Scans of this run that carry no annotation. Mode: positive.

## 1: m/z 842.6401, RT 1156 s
96.108 ... 6%
152.816 ... 5%
184.074 ... 100%
211.046 ... 5%
233.894 ... 5%
236.218 ... 5%
274.708 ... 6%
316.829 ... 5%
319.065 ... 6%
339.734 ... 5%
414.406 ... 6%
453.414 ... 8%
569.725 ... 5%
637.593 ... 5%
657.580 ... 14%
730.781 ... 6%
760.485 ... 11%
789.083 ... 6%
824.521 ... 5%

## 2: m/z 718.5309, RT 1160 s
575.544 ... 10%
576.639 ... 15%
577.578 ... 100%

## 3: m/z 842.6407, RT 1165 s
93.071 ... 5%
95.086 ... 13%
128.137 ... 5%
133.103 ... 10%
146.982 ... 61%
184.074 ... 63%
237.985 ... 5%
415.321 ... 5%
440.705 ... 5%
454.944 ... 6%
477.229 ... 9%
502.804 ... 5%
515.374 ... 6%
614.144 ... 6%
637.523 ... 29%
657.579 ... 21%
659.502 ... 100%
701.559 ... 11%
737.550 ... 5%
751.065 ... 5%
760.488 ... 44%
783.499 ... 19%

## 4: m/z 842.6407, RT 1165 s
558.215 ... 4%
560.281 ... 6%
655.603 ... 4%
656.714 ... 8%
657.696 ... 62%
659.563 ... 13%
700.610 ... 3%
701.560 ... 53%
755.554 ... 3%
760.489 ... 10%
781.596 ... 2%
782.748 ... 13%
783.514 ... 100%
784.565 ... 85%
796.668 ... 2%
810.454 ... 5%

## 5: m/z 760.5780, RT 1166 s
184.074 ... 100%
185.078 ... 23%
186.078 ... 9%
760.582 ... 2%

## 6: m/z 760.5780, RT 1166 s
184.045 ... 100%
185.054 ... 23%
186.146 ... 10%
478.290 ... 3%
701.625 ... 4%
717.617 ... 3%

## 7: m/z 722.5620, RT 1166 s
184.074 ... 100%
185.078 ... 28%
186.078 ... 11%
722.558 ... 7%

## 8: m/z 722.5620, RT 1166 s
184.063 ... 100%
185.084 ... 31%
186.075 ... 10%
598.587 ... 12%
705.417 ... 5%

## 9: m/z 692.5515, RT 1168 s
184.074 ... 100%
185.077 ... 24%
186.078 ... 11%
692.555 ... 11%

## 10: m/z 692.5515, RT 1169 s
184.029 ... 100%
185.021 ... 31%
186.030 ... 12%
451.352 ... 4%
452.276 ... 4%

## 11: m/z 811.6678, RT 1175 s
184.049 ... 17%
185.117 ... 3%
186.165 ... 2%
208.063 ... 5%
528.386 ... 3%
605.665 ... 7%
714.535 ... 11%
724.613 ... 4%
725.672 ... 4%
753.618 ... 100%
754.475 ... 4%
794.625 ... 2%

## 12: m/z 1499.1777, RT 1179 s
746.535 ... 100%
747.655 ... 3%
752.605 ... 7%
753.609 ... 93%
760.546 ... 14%
767.625 ... 13%
929.596 ... 5%
936.672 ... 4%
1440.195 ... 6%

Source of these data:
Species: Homo sapiens
Acquired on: LTQ Orbitrap Velos
Time: 48 h
Material: cells
Treatment: GFP plasmid
Strain: HEK293T
Data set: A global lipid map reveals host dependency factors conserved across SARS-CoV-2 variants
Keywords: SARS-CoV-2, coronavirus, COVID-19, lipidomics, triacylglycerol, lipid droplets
